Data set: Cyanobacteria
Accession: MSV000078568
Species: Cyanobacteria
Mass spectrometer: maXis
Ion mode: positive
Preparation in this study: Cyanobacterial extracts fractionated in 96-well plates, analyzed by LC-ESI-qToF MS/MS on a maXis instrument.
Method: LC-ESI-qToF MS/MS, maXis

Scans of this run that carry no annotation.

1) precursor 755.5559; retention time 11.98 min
m/z: 755.5515 753.5485 714.3881 713.3832 712.3827 711.3820 710.3832 696.3495 695.3459 498.3079 497.3057 475.3240 313.2703 226.9517
Abund: 0.117 0.604 0.070 0.315 0.633 1.000 0.368 0.055 0.109 0.084 0.137 0.062 0.042 0.048

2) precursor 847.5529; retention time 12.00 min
m/z: 847.5607 845.5688 843.6063 801.5468 782.5663 781.5751 780.5627 779.5643 523.3203 498.3113 497.3084 463.2286 239.2383 226.9561
Abund: 0.068 0.037 0.039 0.071 0.040 0.157 0.506 1.000 0.071 0.078 0.093 0.035 0.030 0.038

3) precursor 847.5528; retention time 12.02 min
m/z: 802.5502 801.5399 782.5839 781.5690 780.5671 779.5628 642.4012 524.3251 523.3199 498.3173 497.3051 475.3246 404.9370 352.2262
Abund: 0.051 0.041 0.049 0.181 0.386 1.000 0.048 0.040 0.070 0.045 0.139 0.043 0.040 0.041

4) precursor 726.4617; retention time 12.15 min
m/z: 687.4404 686.4386 685.4363
Abund: 0.126 0.532 1.000

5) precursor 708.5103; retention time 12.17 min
m/z: 708.5096 706.8018 705.4867 664.4527 663.4532 642.4126 607.3956 552.3255 551.3293 496.2688 495.2659 440.2089 439.2015 384.1440
Abund: 0.708 0.163 0.159 0.325 0.534 0.248 0.452 0.246 0.645 0.236 1.000 0.177 0.462 0.169

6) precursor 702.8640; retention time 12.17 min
m/z: 699.5761 637.4159 635.4221 634.8968 568.9080 566.8871 498.9029 495.2645 439.1999 430.9132 364.9286 362.9225 226.9505 158.9622
Abund: 0.134 0.139 0.103 0.094 0.085 0.136 0.264 0.162 0.087 0.772 0.096 0.402 1.000 0.249

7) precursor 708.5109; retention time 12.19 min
m/z: 708.5093 706.4849 687.4652 665.4545 664.4540 663.4500 642.5384 642.4153 607.3932 552.3282 551.3250 496.2677 495.2683 439.2059
Abund: 1.000 0.140 0.096 0.125 0.323 0.637 0.095 0.100 0.173 0.092 0.453 0.370 0.690 0.215

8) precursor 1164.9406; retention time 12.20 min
m/z: 828.8487 755.5682 687.4267 686.4380 685.4368 647.7714 509.4388 508.5825 498.9030 430.9009 294.9441 226.9524 158.9634 121.1069
Abund: 0.083 0.075 0.251 0.497 1.000 0.078 0.081 0.132 0.099 0.103 0.072 0.235 0.106 0.086

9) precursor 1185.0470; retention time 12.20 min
m/z: 1185.0370 1182.7013 819.4153 685.4390 642.4300 566.8890 524.5972 523.5959 522.5922 498.9099 497.2974 430.9116 354.9037 226.9490
Abund: 0.127 0.071 0.057 0.100 0.075 0.116 0.079 0.308 1.000 0.066 0.071 0.105 0.056 0.128

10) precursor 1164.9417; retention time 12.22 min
m/z: 1164.9277 811.4586 703.4299 687.4407 686.4361 685.4357 508.5794 498.9085 495.5679 430.9132 362.9289 326.3137 226.9497 200.9604
Abund: 0.080 0.092 0.084 0.218 0.394 1.000 0.103 0.138 0.080 0.080 0.118 0.080 0.220 0.075

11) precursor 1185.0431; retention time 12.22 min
m/z: 1185.0338 899.6019 708.4908 634.8813 566.8912 523.5991 522.5944 518.5403 430.9122 362.9181 352.2242 336.2041 226.9500 191.9448
Abund: 0.175 0.084 0.111 0.082 0.130 0.296 1.000 0.082 0.212 0.100 0.137 0.104 0.316 0.080

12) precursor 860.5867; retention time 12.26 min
m/z: 860.5840 811.5319 783.6433 781.6364 780.6292 764.6164 763.6291 762.6224 741.6402 740.6392 334.2349 226.9510 181.1241 158.9633
Abund: 1.000 0.100 0.132 0.151 0.211 0.134 0.233 0.328 0.311 0.608 0.129 0.173 0.087 0.172

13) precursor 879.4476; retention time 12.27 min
m/z: 879.4436 877.6656 813.4721 812.4692 811.4571 603.3492 592.8275 584.2599 583.2529 555.2209 552.4995 226.9585 217.1046 142.9373
Abund: 0.382 0.104 0.178 0.333 1.000 0.100 0.102 0.096 0.217 0.151 0.096 0.106 0.164 0.170

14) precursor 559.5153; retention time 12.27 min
m/z: 559.5143 557.8644 556.3940 513.3681 473.1940 382.2369 352.8976 347.8412 346.3135 331.8485 227.1478 226.9515 217.0860 204.1414
Abund: 1.000 0.085 0.092 0.081 0.087 0.150 0.088 0.098 0.087 0.102 0.090 0.125 0.092 0.085

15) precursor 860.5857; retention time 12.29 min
m/z: 860.5810 782.6202 781.6341 780.6272 764.6112 763.6252 762.7111 762.6215 742.6324 741.6472 740.6348 352.2328 320.8657 226.9510
Abund: 1.000 0.077 0.211 0.479 0.088 0.265 0.079 0.548 0.068 0.295 0.525 0.076 0.096 0.085

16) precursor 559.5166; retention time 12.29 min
m/z: 559.5162 557.5353 556.5395 556.3470 526.8078 495.0052 491.1205 400.2644 354.2028 336.2063 312.3262 235.1382 226.9508 158.9608
Abund: 1.000 0.063 0.086 0.067 0.060 0.068 0.057 0.067 0.088 0.077 0.059 0.070 0.063 0.141

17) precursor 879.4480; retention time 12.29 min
m/z: 879.4427 877.6220 875.6511 814.4841 813.4658 812.4705 811.4553 583.2521 555.2159 226.9478 219.1406 218.1194 146.1172 142.9325
Abund: 0.314 0.162 0.111 0.131 0.251 0.349 1.000 0.302 0.140 0.189 0.109 0.138 0.117 0.113

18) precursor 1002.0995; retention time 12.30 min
m/z: 999.8859 863.4902 702.8428 686.3937 524.5943 523.5955 522.5956 496.5657 495.5657 494.5643 430.9175 363.9306 362.9286 226.9512
Abund: 0.066 0.073 0.099 0.064 0.110 0.435 0.555 0.088 0.492 1.000 0.063 0.066 0.063 0.149

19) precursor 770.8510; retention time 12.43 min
m/z: 702.8845 634.8792 633.9208 566.8907 500.9081 498.9589 498.8977 430.9148 362.9263 263.1276 249.1672 226.9513 226.8952 158.9640
Abund: 0.069 0.134 0.065 0.223 0.113 0.069 0.258 0.285 0.138 0.097 0.071 1.000 0.065 0.238

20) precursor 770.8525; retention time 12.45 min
m/z: 768.7425 702.4716 635.1293 634.8704 566.8883 500.8972 498.9014 430.9137 389.6799 362.9884 362.9283 226.9515 159.9696 158.9646
Abund: 0.120 0.104 0.104 0.180 0.284 0.099 0.591 0.406 0.114 0.095 0.173 1.000 0.092 0.184

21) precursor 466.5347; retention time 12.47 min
m/z: 466.5339 399.1902 362.9222 329.2332 294.9422 266.3044 243.2833 242.3064 242.2785 226.9516 207.9584 200.9519 159.9663 158.9613
Abund: 1.000 0.035 0.042 0.032 0.033 0.039 0.037 0.032 0.079 0.085 0.037 0.032 0.038 0.095

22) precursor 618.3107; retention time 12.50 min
m/z: 618.3134 580.2896 579.2831 578.2891 577.2872 524.2222 523.2201 522.2204 521.2219 335.0677 333.0663 317.0535 315.0560 226.9532
Abund: 0.133 0.129 0.477 0.384 1.000 0.177 0.323 0.387 0.427 0.557 0.720 0.163 0.464 0.172
